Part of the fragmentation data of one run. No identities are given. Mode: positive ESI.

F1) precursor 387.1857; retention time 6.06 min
{129.097, 7} / {151.149, 7} / {160.848, 7} / {253.136, 7} / {323.158, 7} /
{327.228, 13} / {345.120, 11} / {349.276, 8} / {371.250, 19} / {372.251, 13} /
{384.220, 12} / {384.762, 10} / {385.233, 100} / {385.294, 15}

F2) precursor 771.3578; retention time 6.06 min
{158.961, 67} / {165.131, 74} / {176.030, 60} / {244.978, 55} / {247.210, 56} /
{359.917, 63} / {403.247, 81} / {404.253, 64} / {430.914, 56} / {434.299, 60} /
{498.912, 100} / {578.131, 58} / {687.391, 58} / {767.544, 73}

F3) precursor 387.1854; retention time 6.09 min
{191.180, 14} / {218.086, 13} / {240.135, 13} / {283.098, 15} / {287.262, 12} /
{300.903, 13} / {305.156, 15} / {313.206, 12} / {327.228, 38} / {341.136, 12} /
{371.224, 18} / {377.746, 12} / {385.230, 100} / {385.281, 12}

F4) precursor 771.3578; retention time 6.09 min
{107.085, 89} / {143.034, 75} / {353.296, 72} / {365.959, 97} / {389.275, 80} /
{403.239, 100} / {447.194, 77} / {480.791, 72} / {502.875, 74} / {542.184, 79} /
{567.833, 77} / {664.880, 71} / {699.342, 74} / {723.825, 75}

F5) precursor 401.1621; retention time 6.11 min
{95.051, 55} / {135.003, 86} / {135.114, 47} / {205.078, 52} / {206.131, 66} /
{219.095, 100} / {235.135, 42} / {259.120, 45} / {289.079, 47} / {296.296, 51} /
{311.315, 42} / {313.142, 64} / {345.113, 47} / {362.201, 45}

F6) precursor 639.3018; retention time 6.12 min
{107.966, 69} / {262.107, 69} / {302.147, 69} / {313.178, 69} / {320.866, 76} /
{334.888, 71} / {361.141, 71} / {405.458, 82} / {424.831, 69} / {553.311, 100} /
{577.026, 80} / {591.953, 78} / {618.436, 80} / {636.138, 93}

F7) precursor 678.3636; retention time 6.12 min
{158.963, 72} / {163.079, 83} / {191.150, 62} / {200.956, 80} / {247.200, 65} /
{301.151, 62} / {327.206, 73} / {361.270, 63} / {399.212, 100} / {401.222, 70} /
{535.312, 69} / {551.757, 68} / {661.469, 79} / {662.470, 65}

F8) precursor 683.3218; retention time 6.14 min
{163.071, 71} / {265.173, 100} / {287.139, 82} / {297.187, 98} / {333.205, 80} /
{364.868, 79} / {395.100, 75} / {401.230, 96} / {420.247, 82} / {582.796, 77} /
{629.417, 73} / {637.997, 89} / {638.701, 82} / {679.524, 75}

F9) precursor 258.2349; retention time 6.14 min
{155.104, 100} / {160.014, 61} / {160.990, 77} / {193.122, 79} / {221.118, 65} /
{225.064, 95} / {241.145, 71} / {256.266, 55} / {256.309, 66}

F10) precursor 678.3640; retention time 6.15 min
{133.082, 43} / {188.106, 29} / {193.125, 30} / {232.091, 29} / {291.230, 28} /
{301.155, 25} / {315.199, 27} / {316.204, 25} / {335.147, 31} / {385.235, 26} /
{401.229, 100} / {417.295, 37} / {469.360, 25} / {608.690, 25}

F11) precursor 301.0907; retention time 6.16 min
{121.095, 38} / {149.094, 39} / {157.103, 70} / {165.075, 38} / {170.999, 37} /
{172.018, 36} / {173.111, 50} / {215.144, 36} / {245.077, 100} / {258.240, 38} /
{258.275, 61} / {258.928, 36} / {283.186, 38} / {299.190, 62}

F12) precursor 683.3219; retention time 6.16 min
{171.056, 59} / {177.091, 68} / {177.115, 71} / {215.097, 68} / {251.881, 64} /
{272.149, 58} / {301.133, 62} / {315.196, 66} / {361.232, 62} / {389.260, 71} /
{401.221, 100} / {453.169, 59} / {597.333, 76} / {680.310, 70}

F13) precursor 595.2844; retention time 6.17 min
{137.075, 86} / {139.070, 88} / {142.084, 73} / {191.087, 76} / {230.938, 76} /
{243.123, 79} / {273.102, 86} / {301.145, 83} / {302.137, 74} / {307.874, 76} /
{315.193, 100} / {317.209, 74} / {321.095, 91} / {509.273, 76}

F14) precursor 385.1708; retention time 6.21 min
{131.062, 28} / {141.116, 31} / {230.899, 34} / {241.117, 30} / {259.197, 31} /
{287.198, 30} / {295.150, 29} / {301.155, 33} / {305.891, 33} / {317.210, 29} /
{323.142, 38} / {365.271, 35} / {382.332, 29} / {383.215, 100}

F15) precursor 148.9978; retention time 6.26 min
{72.058, 25} / {111.971, 31} / {120.082, 39} / {121.025, 53} / {122.031, 21} /
{123.962, 21} / {130.005, 24} / {131.962, 21} / {132.002, 27} / {133.068, 23} /
{133.959, 34} / {134.095, 25} / {135.103, 100} / {136.111, 29}

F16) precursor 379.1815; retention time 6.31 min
{115.078, 15} / {117.070, 23} / {144.069, 19} / {191.103, 26} / {194.124, 26} /
{249.144, 18} / {287.199, 18} / {291.156, 100} / {292.159, 16} / {301.140, 35} /
{301.176, 18} / {362.239, 16} / {377.219, 20} / {377.262, 19}

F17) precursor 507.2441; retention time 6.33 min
{155.062, 56} / {157.050, 55} / {171.061, 46} / {182.045, 55} / {197.974, 49} /
{199.090, 47} / {200.099, 46} / {259.114, 100} / {301.141, 49} / {315.199, 47} /
{368.010, 53} / {399.267, 56} / {447.203, 47} / {505.389, 65}

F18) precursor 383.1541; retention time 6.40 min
{157.093, 73} / {178.102, 83} / {195.138, 84} / {236.138, 92} / {256.947, 79} /
{281.187, 67} / {282.199, 68} / {284.178, 79} / {303.182, 65} / {313.182, 71} /
{324.330, 100} / {341.078, 70} / {354.079, 70} / {381.258, 73}

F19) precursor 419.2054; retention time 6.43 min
{161.093, 17} / {167.066, 30} / {175.071, 18} / {179.219, 19} / {191.100, 25} /
{193.080, 100} / {233.113, 17} / {234.952, 17} / {269.131, 17} / {287.155, 25} /
{336.685, 21} / {401.150, 18} / {405.157, 17} / {417.212, 23}

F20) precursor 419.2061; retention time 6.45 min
{111.006, 21} / {149.016, 19} / {193.083, 100} / {195.087, 21} / {213.079, 19} /
{275.122, 25} / {277.136, 43} / {297.276, 19} / {299.156, 49} / {300.164, 71} /
{303.157, 18} / {331.153, 20} / {369.236, 21} / {373.228, 18}

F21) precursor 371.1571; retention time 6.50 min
{107.865, 78} / {119.089, 81} / {155.106, 81} / {212.104, 77} / {246.011, 72} /
{251.080, 81} / {275.141, 69} / {276.083, 80} / {305.909, 75} / {321.102, 72} /
{331.148, 80} / {369.164, 84} / {369.241, 91} / {371.155, 100}

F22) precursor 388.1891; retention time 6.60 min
{140.069, 46} / {149.019, 40} / {181.085, 100} / {182.086, 39} / {271.169, 43} /
{299.838, 40} / {306.138, 45} / {319.041, 45} / {345.184, 44} / {372.149, 42} /
{385.232, 44} / {385.291, 71} / {386.239, 78} / {386.290, 54}

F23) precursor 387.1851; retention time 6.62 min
{181.079, 49} / {184.973, 30} / {223.132, 44} / {259.140, 35} / {274.927, 38} /
{322.866, 30} / {329.240, 30} / {330.118, 29} / {340.942, 33} / {359.024, 32} /
{384.224, 62} / {385.178, 31} / {385.232, 100} / {385.365, 56}

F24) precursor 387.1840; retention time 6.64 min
{109.107, 16} / {160.077, 15} / {181.080, 27} / {223.105, 16} / {285.183, 17} /
{303.138, 16} / {309.290, 16} / {311.246, 15} / {363.255, 16} / {371.226, 27} /
{377.809, 16} / {384.224, 28} / {385.229, 100} / {385.291, 26}

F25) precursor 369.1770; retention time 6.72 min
{113.128, 28} / {145.101, 28} / {173.133, 29} / {230.102, 28} / {261.140, 29} /
{269.250, 34} / {270.234, 33} / {303.205, 27} / {309.220, 100} / {310.223, 46} /
{327.231, 31} / {334.297, 30} / {367.224, 51} / {367.283, 40}

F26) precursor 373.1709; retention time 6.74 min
{135.008, 32} / {185.130, 29} / {277.179, 27} / {286.963, 27} / {295.185, 31} /
{315.296, 40} / {325.213, 29} / {326.283, 34} / {369.234, 41} / {370.191, 28} /
{370.240, 100} / {371.156, 49} / {371.261, 36} / {373.175, 54}

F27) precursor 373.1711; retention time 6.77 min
{107.084, 83} / {127.082, 61} / {146.049, 75} / {156.891, 59} / {163.112, 73} /
{210.927, 81} / {226.931, 60} / {228.213, 59} / {271.126, 69} / {324.914, 76} /
{333.067, 67} / {341.306, 61} / {355.410, 64} / {370.245, 100}

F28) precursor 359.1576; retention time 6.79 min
{181.080, 9} / {195.099, 9} / {213.088, 9} / {227.171, 8} / {231.133, 17} /
{232.140, 18} / {271.165, 12} / {301.174, 11} / {313.175, 100} / {314.177, 22} /
{315.183, 11} / {341.206, 19} / {342.208, 11} / {357.197, 20}

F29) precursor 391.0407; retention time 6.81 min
{135.005, 8} / {256.163, 10} / {261.152, 9} / {269.246, 8} / {274.914, 9} /
{291.935, 8} / {311.253, 8} / {315.017, 9} / {342.214, 9} / {343.220, 9} /
{368.867, 8} / {388.242, 8} / {389.163, 12} / {389.262, 100}

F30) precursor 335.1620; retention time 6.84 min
{121.023, 20} / {145.101, 11} / {147.078, 12} / {194.139, 12} / {203.140, 13} /
{223.130, 15} / {247.130, 12} / {250.173, 14} / {274.149, 13} / {275.161, 100} /
{276.164, 24} / {317.215, 14} / {318.219, 16} / {333.201, 18}

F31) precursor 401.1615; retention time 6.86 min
{125.100, 23} / {150.061, 34} / {157.108, 23} / {193.079, 37} / {249.104, 23} /
{251.115, 23} / {335.215, 45} / {341.207, 100} / {342.207, 30} / {357.196, 33} /
{383.231, 32} / {399.218, 25} / {399.255, 23} / {399.285, 23}

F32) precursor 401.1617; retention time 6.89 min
{150.065, 87} / {161.095, 27} / {163.103, 26} / {188.928, 28} / {203.109, 47} /
{214.919, 28} / {247.122, 44} / {283.261, 34} / {284.255, 28} / {294.145, 29} /
{341.208, 100} / {342.206, 37} / {378.923, 36} / {399.250, 35}

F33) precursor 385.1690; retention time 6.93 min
{184.886, 13} / {193.089, 14} / {219.099, 82} / {221.106, 14} / {237.108, 13} /
{307.204, 18} / {309.202, 100} / {319.045, 12} / {325.219, 14} / {327.034, 12} /
{367.220, 16} / {369.113, 16} / {382.398, 13} / {383.219, 32}

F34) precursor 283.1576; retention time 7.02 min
{96.006, 62} / {97.063, 80} / {110.102, 71} / {123.120, 100} / {137.089, 71} /
{142.080, 80} / {159.120, 74} / {177.078, 95} / {189.131, 76} / {206.046, 68} /
{211.158, 74} / {212.888, 71} / {226.976, 70} / {257.247, 85}

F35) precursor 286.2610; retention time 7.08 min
{141.161, 20} / {161.007, 17} / {171.119, 16} / {171.992, 17} / {189.131, 17} /
{189.158, 16} / {199.144, 16} / {219.087, 16} / {243.176, 23} / {257.250, 42} /
{268.303, 26} / {282.882, 16} / {284.296, 31} / {284.331, 100}

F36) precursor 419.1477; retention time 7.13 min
{53.918, 75} / {143.080, 68} / {150.127, 65} / {159.117, 87} / {161.096, 82} /
{172.128, 93} / {177.134, 63} / {185.016, 67} / {193.122, 67} / {214.140, 67} /
{231.135, 75} / {279.186, 85} / {310.926, 100} / {417.234, 80}

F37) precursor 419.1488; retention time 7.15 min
{72.103, 64} / {98.982, 66} / {135.075, 57} / {142.075, 64} / {158.967, 80} /
{163.100, 59} / {172.128, 100} / {181.828, 61} / {209.116, 63} / {210.113, 68} /
{259.132, 82} / {273.144, 65} / {278.153, 59} / {362.082, 59}

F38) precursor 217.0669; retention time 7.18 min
{103.053, 76} / {109.102, 59} / {112.916, 57} / {147.080, 65} / {157.119, 61} /
{159.112, 58} / {174.130, 88} / {175.145, 57} / {180.968, 73} / {194.111, 66} /
{201.168, 58} / {210.110, 80} / {215.085, 100} / {215.158, 66}

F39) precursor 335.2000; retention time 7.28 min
{95.084, 61} / {109.105, 68} / {133.099, 100} / {151.147, 64} / {159.120, 61} /
{163.112, 60} / {173.134, 51} / {191.149, 82} / {201.100, 65} / {201.179, 53} /
{205.150, 62} / {215.138, 61} / {271.136, 56} / {280.198, 62}

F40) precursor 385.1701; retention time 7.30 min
{177.089, 6} / {181.086, 10} / {217.118, 7} / {257.148, 6} / {258.155, 8} /
{269.148, 5} / {275.163, 6} / {309.175, 7} / {313.174, 6} / {327.193, 13} /
{339.190, 100} / {340.195, 18} / {367.221, 16} / {368.226, 6}

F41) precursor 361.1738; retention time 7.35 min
{223.130, 16} / {226.951, 12} / {234.158, 29} / {235.131, 30} / {235.161, 13} /
{273.180, 12} / {274.189, 21} / {275.158, 17} / {315.193, 100} / {316.195, 38} /
{343.221, 24} / {344.230, 11} / {345.237, 12} / {359.218, 12}

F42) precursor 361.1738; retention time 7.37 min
{133.058, 5} / {233.150, 8} / {234.156, 45} / {263.159, 5} / {273.145, 7} /
{274.184, 5} / {275.164, 12} / {287.190, 6} / {303.192, 9} / {314.180, 8} /
{315.191, 100} / {316.195, 16} / {343.220, 18} / {344.227, 5}

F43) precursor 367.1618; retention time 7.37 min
{107.047, 93} / {143.083, 85} / {156.963, 80} / {175.122, 91} / {195.099, 100} /
{196.065, 96} / {236.156, 85} / {237.169, 91} / {245.169, 100} / {257.164, 95} /
{319.151, 85} / {350.267, 84} / {365.015, 85} / {365.264, 82}

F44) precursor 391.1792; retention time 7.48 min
{149.021, 100} / {151.099, 37} / {186.918, 33} / {188.115, 36} / {230.138, 32} /
{287.162, 43} / {288.163, 89} / {310.127, 35} / {328.238, 50} / {388.256, 77} /
{389.176, 39} / {389.222, 41} / {389.257, 35} / {391.180, 34}

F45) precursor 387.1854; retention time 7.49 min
{201.123, 15} / {219.097, 26} / {220.101, 12} / {227.140, 14} / {253.154, 18} /
{259.127, 10} / {287.161, 100} / {288.164, 13} / {309.215, 31} / {327.228, 43} /
{367.227, 14} / {369.241, 27} / {370.244, 15} / {385.233, 45}

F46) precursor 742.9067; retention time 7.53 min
{135.114, 6} / {147.116, 5} / {179.063, 6} / {236.106, 5} / {253.157, 10} /
{270.161, 7} / {296.098, 8} / {367.222, 8} / {368.235, 10} / {381.259, 7} /
{383.212, 6} / {385.234, 100} / {386.234, 22} / {403.240, 15}

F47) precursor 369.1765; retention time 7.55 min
{98.097, 5} / {133.098, 5} / {136.982, 5} / {140.138, 6} / {141.067, 5} /
{187.997, 5} / {226.158, 5} / {236.857, 4} / {282.186, 5} / {309.198, 5} /
{309.220, 10} / {310.297, 4} / {350.271, 5} / {367.224, 100}

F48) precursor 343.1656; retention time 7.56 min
{105.071, 51} / {129.064, 64} / {145.099, 73} / {158.103, 56} / {159.118, 56} /
{161.125, 60} / {163.077, 71} / {175.143, 52} / {185.134, 85} / {187.143, 100} /
{193.105, 55} / {327.240, 71} / {341.172, 98} / {341.207, 81}

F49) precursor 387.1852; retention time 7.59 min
{121.101, 25} / {167.066, 28} / {195.096, 25} / {221.114, 44} / {233.143, 31} /
{309.218, 75} / {310.220, 28} / {311.233, 28} / {327.231, 100} / {353.242, 33} /
{367.260, 31} / {369.237, 65} / {385.233, 35} / {385.275, 49}

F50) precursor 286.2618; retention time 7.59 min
{69.055, 86} / {159.120, 71} / {161.131, 71} / {171.116, 82} / {183.167, 65} /
{189.161, 65} / {199.139, 67} / {203.143, 77} / {205.162, 86} / {212.093, 70} /
{227.177, 85} / {257.241, 71} / {284.294, 100} / {284.327, 83}

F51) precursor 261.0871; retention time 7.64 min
{107.079, 29} / {119.084, 60} / {123.117, 42} / {133.104, 32} / {133.962, 31} /
{150.097, 29} / {159.119, 43} / {163.160, 35} / {176.157, 37} / {241.191, 66} /
{258.277, 48} / {259.079, 34} / {259.200, 53} / {259.276, 100}

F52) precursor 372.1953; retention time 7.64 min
{100.947, 35} / {105.065, 27} / {147.846, 29} / {149.131, 28} / {159.114, 34} /
{194.047, 27} / {276.231, 41} / {285.135, 27} / {311.179, 35} / {330.218, 27} /
{344.168, 27} / {353.667, 32} / {369.240, 65} / {370.232, 100}

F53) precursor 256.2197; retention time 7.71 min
{122.103, 68} / {127.028, 78} / {131.088, 100} / {144.086, 70} / {161.055, 83} /
{177.137, 85} / {179.995, 90} / {190.159, 65} / {195.917, 77} / {200.196, 67} /
{213.943, 73} / {214.091, 63} / {226.146, 93} / {237.084, 80}

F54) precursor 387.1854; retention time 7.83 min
{181.087, 4} / {217.118, 20} / {218.123, 7} / {258.158, 15} / {259.153, 4} /
{273.153, 4} / {287.163, 6} / {298.150, 5} / {299.161, 100} / {300.164, 23} /
{301.171, 4} / {369.240, 18} / {370.250, 11} / {385.231, 4}

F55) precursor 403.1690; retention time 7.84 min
{120.097, 76} / {147.114, 47} / {149.130, 56} / {159.117, 55} / {221.109, 47} /
{232.893, 46} / {241.850, 43} / {259.082, 53} / {265.142, 44} / {315.144, 100} /
{323.074, 44} / {325.184, 45} / {337.143, 42} / {401.226, 62}

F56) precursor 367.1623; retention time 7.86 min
{105.071, 80} / {117.069, 100} / {128.075, 62} / {133.098, 74} / {135.075, 67} /
{183.110, 62} / {227.027, 63} / {236.933, 62} / {261.210, 70} / {265.193, 67} /
{284.350, 62} / {319.080, 64} / {323.259, 76} / {365.245, 62}

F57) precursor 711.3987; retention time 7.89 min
{274.146, 8} / {275.158, 14} / {275.211, 5} / {343.228, 6} / {345.232, 6} /
{346.244, 6} / {363.249, 29} / {364.246, 10} / {367.220, 11} / {369.240, 11} /
{370.244, 7} / {371.254, 100} / {372.258, 24} / {373.268, 11}

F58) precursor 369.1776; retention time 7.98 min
{117.014, 10} / {142.078, 12} / {306.181, 11} / {308.022, 10} / {309.216, 100} /
{310.223, 38} / {311.085, 10} / {311.221, 10} / {313.179, 22} / {313.212, 20} /
{328.216, 12} / {335.254, 10} / {337.231, 10} / {367.222, 42}

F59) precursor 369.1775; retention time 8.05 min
{147.117, 14} / {161.136, 19} / {186.938, 18} / {189.006, 13} / {197.131, 14} /
{228.084, 14} / {293.161, 14} / {297.271, 15} / {309.218, 35} / {311.234, 100} /
{312.240, 19} / {323.271, 13} / {327.229, 16} / {337.176, 17}

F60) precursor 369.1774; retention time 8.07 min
{158.137, 13} / {166.130, 14} / {207.038, 13} / {257.118, 24} / {258.123, 14} /
{309.217, 100} / {310.220, 16} / {311.232, 83} / {311.882, 17} / {313.178, 53} /
{351.285, 15} / {354.275, 14} / {358.271, 14} / {367.225, 83}

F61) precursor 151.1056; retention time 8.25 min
{46.952, 23} / {91.045, 23} / {106.063, 23} / {120.080, 36} / {127.949, 32} /
{134.096, 49} / {135.102, 100} / {136.106, 26} / {149.017, 19} / {149.109, 26}

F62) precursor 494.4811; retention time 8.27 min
{144.086, 82} / {177.052, 82} / {245.150, 86} / {278.907, 74} / {327.225, 86} /
{335.253, 76} / {395.255, 88} / {397.269, 78} / {404.166, 96} / {417.234, 76} /
{442.207, 82} / {463.307, 92} / {477.339, 92} / {481.373, 100}

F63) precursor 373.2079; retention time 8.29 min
{161.131, 15} / {205.989, 14} / {232.848, 15} / {273.188, 15} / {302.878, 15} /
{307.160, 16} / {309.220, 19} / {313.127, 15} / {315.268, 16} / {331.215, 17} /
{332.218, 16} / {336.888, 21} / {371.157, 33} / {371.255, 100}

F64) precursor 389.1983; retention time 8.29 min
{121.030, 11} / {161.111, 12} / {199.111, 9} / {219.136, 10} / {223.132, 9} /
{260.172, 13} / {271.163, 12} / {301.175, 100} / {302.180, 17} / {303.182, 14} /
{315.247, 9} / {325.083, 10} / {371.257, 40} / {373.263, 11}

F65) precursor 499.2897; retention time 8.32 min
{158.962, 35} / {211.132, 29} / {226.948, 53} / {313.210, 34} / {329.251, 28} /
{355.219, 26} / {371.247, 34} / {463.294, 33} / {467.351, 64} / {468.355, 55} /
{479.345, 28} / {480.358, 46} / {496.559, 36} / {497.369, 100}

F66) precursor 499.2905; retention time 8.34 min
{226.951, 42} / {227.953, 18} / {286.191, 19} / {347.258, 42} / {379.253, 15} /
{397.269, 17} / {441.329, 19} / {467.346, 26} / {479.345, 28} / {481.357, 37} /
{482.361, 32} / {496.571, 15} / {497.275, 15} / {497.358, 100}

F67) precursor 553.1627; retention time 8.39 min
{52.082, 22} / {158.104, 22} / {166.094, 25} / {193.197, 26} / {221.135, 24} /
{246.117, 25} / {304.862, 22} / {339.188, 45} / {352.886, 25} / {367.219, 35} /
{463.812, 21} / {483.413, 22} / {511.336, 35} / {551.354, 100}

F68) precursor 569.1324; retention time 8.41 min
{154.060, 30} / {226.951, 50} / {227.027, 29} / {227.129, 41} / {273.145, 32} /
{294.928, 35} / {359.095, 28} / {362.923, 100} / {371.251, 27} / {392.167, 29} /
{421.255, 27} / {423.291, 42} / {430.903, 42} / {565.423, 27}

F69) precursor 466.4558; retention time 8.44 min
{123.081, 29} / {198.953, 40} / {226.950, 29} / {242.283, 32} / {254.138, 29} /
{330.930, 42} / {353.245, 31} / {372.797, 31} / {382.172, 33} / {395.266, 36} /
{404.825, 32} / {463.277, 100} / {463.781, 32} / {464.282, 62}

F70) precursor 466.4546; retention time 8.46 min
{151.066, 65} / {242.283, 100} / {243.275, 69} / {251.865, 63} / {260.113, 68} /
{260.862, 65} / {263.132, 74} / {281.120, 63} / {285.101, 62} / {323.184, 63} /
{423.377, 68} / {463.287, 79} / {464.424, 71} / {464.784, 66}

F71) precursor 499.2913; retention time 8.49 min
{226.949, 36} / {331.230, 30} / {347.251, 31} / {413.302, 15} / {415.280, 16} /
{441.328, 27} / {466.333, 21} / {467.347, 100} / {468.352, 39} / {479.353, 16} /
{481.359, 53} / {482.360, 33} / {497.225, 19} / {497.358, 15}

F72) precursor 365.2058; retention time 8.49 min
{113.095, 22} / {123.080, 33} / {135.113, 14} / {137.094, 19} / {161.131, 12} /
{175.145, 14} / {193.157, 100} / {194.126, 18} / {194.160, 35} / {217.153, 13} /
{219.107, 12} / {235.134, 19} / {265.180, 14} / {305.239, 14}

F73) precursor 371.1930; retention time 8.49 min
{68.970, 28} / {158.107, 25} / {238.907, 27} / {259.027, 23} / {260.085, 23} /
{283.133, 28} / {301.217, 25} / {305.908, 28} / {314.271, 24} / {327.192, 28} /
{353.286, 28} / {354.365, 28} / {369.239, 100} / {369.432, 26}

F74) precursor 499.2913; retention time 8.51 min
{226.955, 30} / {261.185, 25} / {331.221, 44} / {347.254, 48} / {348.265, 26} /
{423.322, 20} / {441.331, 45} / {467.349, 100} / {468.358, 53} / {481.360, 95} /
{482.368, 39} / {483.378, 35} / {496.564, 22} / {497.354, 39}

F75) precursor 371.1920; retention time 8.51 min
{123.083, 33} / {169.030, 36} / {182.116, 42} / {239.138, 44} / {241.111, 33} /
{265.848, 37} / {286.208, 32} / {300.976, 29} / {301.166, 38} / {305.164, 29} /
{356.232, 29} / {369.240, 100} / {369.290, 33}

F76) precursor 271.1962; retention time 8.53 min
{119.083, 100} / {121.099, 37} / {133.102, 53} / {137.139, 48} / {145.103, 62} /
{147.115, 59} / {149.135, 35} / {154.080, 33} / {159.113, 51} / {161.132, 33} /
{173.126, 57} / {177.174, 35} / {201.166, 44} / {215.179, 35}

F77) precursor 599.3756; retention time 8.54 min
{135.042, 7} / {145.106, 11} / {311.235, 100} / {312.019, 8} / {312.234, 18} /
{312.282, 7} / {329.244, 29} / {330.253, 20} / {347.243, 7} / {352.281, 9} /
{353.244, 8} / {362.918, 8} / {552.886, 8} / {596.405, 9}

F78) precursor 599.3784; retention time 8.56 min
{164.947, 5} / {220.935, 8} / {240.154, 5} / {311.186, 8} / {311.232, 100} /
{312.234, 48} / {313.242, 8} / {329.244, 66} / {330.247, 15} / {395.924, 6} /
{404.923, 6} / {461.852, 5} / {515.300, 5} / {596.370, 8}

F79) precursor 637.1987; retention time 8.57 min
{226.955, 50} / {311.232, 71} / {329.243, 49} / {337.026, 100} / {352.257, 37} /
{393.088, 61} / {430.913, 39} / {491.851, 47} / {520.816, 32} / {525.177, 71} /
{526.182, 41} / {581.239, 70} / {582.246, 41} / {596.485, 31}

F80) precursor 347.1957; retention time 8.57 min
{95.084, 57} / {150.071, 59} / {151.110, 64} / {209.152, 57} / {227.159, 53} /
{229.194, 68} / {233.127, 53} / {243.223, 55} / {268.189, 53} / {271.248, 60} /
{272.250, 60} / {289.245, 57} / {303.247, 68} / {345.148, 100}

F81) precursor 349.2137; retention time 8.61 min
{109.098, 28} / {121.096, 22} / {147.109, 16} / {149.131, 49} / {151.112, 18} /
{177.161, 25} / {192.148, 14} / {201.161, 25} / {303.231, 18} / {311.232, 17} /
{329.240, 19} / {331.260, 28} / {332.263, 18} / {347.255, 100}

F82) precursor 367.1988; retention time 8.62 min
{113.096, 63} / {125.098, 58} / {146.107, 58} / {161.172, 65} / {161.983, 59} /
{166.094, 71} / {177.129, 59} / {188.065, 59} / {209.159, 65} / {229.164, 61} /
{240.077, 70} / {316.254, 65} / {349.274, 100} / {365.257, 68}

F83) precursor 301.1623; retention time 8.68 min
{90.977, 78} / {98.958, 75} / {108.138, 68} / {131.083, 75} / {149.092, 78} /
{159.120, 70} / {170.049, 68} / {187.106, 100} / {219.179, 73} / {236.876, 87} /
{239.178, 80} / {243.195, 82} / {299.112, 77} / {299.248, 77}

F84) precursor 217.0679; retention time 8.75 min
{119.916, 56} / {130.130, 94} / {136.013, 69} / {143.981, 51} / {157.065, 51} /
{158.956, 80} / {194.078, 68} / {215.058, 85} / {215.087, 80} / {215.129, 100}

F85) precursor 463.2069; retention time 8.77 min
{143.102, 70} / {148.115, 73} / {178.097, 76} / {191.106, 63} / {239.150, 79} /
{254.148, 60} / {266.147, 78} / {291.141, 57} / {303.179, 57} / {327.927, 60} /
{348.660, 79} / {378.126, 62} / {421.296, 67} / {449.388, 100}

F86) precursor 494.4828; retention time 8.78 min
{105.031, 100} / {161.131, 85} / {178.089, 90} / {185.130, 78} / {244.139, 78} /
{266.923, 76} / {293.997, 80} / {323.890, 76} / {395.295, 83} / {446.238, 83} /
{454.289, 78} / {464.186, 97} / {477.353, 78} / {479.339, 90}

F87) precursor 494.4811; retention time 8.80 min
{135.084, 45} / {177.095, 39} / {185.800, 37} / {199.133, 40} / {223.132, 37} /
{226.949, 80} / {233.227, 49} / {242.290, 36} / {270.310, 37} / {288.923, 100} /
{395.256, 36} / {439.371, 43} / {449.118, 41} / {480.052, 37}

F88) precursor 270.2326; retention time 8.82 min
{95.084, 51} / {128.953, 52} / {132.985, 42} / {133.981, 39} / {135.005, 100} /
{135.114, 45} / {178.166, 45} / {183.162, 48} / {188.150, 42} / {225.223, 44} /
{226.096, 47} / {229.212, 50} / {233.142, 41} / {268.300, 41}

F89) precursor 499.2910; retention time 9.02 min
{135.081, 23} / {168.079, 19} / {226.948, 43} / {287.201, 20} / {315.222, 39} /
{325.237, 22} / {347.216, 21} / {362.951, 19} / {399.283, 45} / {409.309, 20} /
{481.359, 100} / {482.378, 39} / {496.560, 51} / {497.350, 37}

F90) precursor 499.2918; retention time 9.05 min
{226.949, 42} / {231.026, 24} / {262.160, 24} / {275.161, 21} / {362.926, 27} /
{399.286, 72} / {400.286, 33} / {425.331, 21} / {427.315, 26} / {480.357, 21} /
{481.363, 100} / {482.362, 52} / {496.572, 30} / {497.356, 75}

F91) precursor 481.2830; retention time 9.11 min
{131.028, 53} / {131.081, 68} / {144.079, 63} / {172.128, 55} / {201.055, 70} /
{231.195, 58} / {255.024, 55} / {261.145, 59} / {273.146, 95} / {339.185, 56} /
{406.209, 75} / {407.204, 65} / {463.272, 55} / {479.358, 100}

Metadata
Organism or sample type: Cyanobacteria
Mass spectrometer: maXis
Preparation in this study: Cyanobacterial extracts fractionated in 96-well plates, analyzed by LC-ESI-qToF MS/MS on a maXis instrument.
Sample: method: LC-ESI-qToF MS/MS, maXis
Dataset: Cyanobacteria
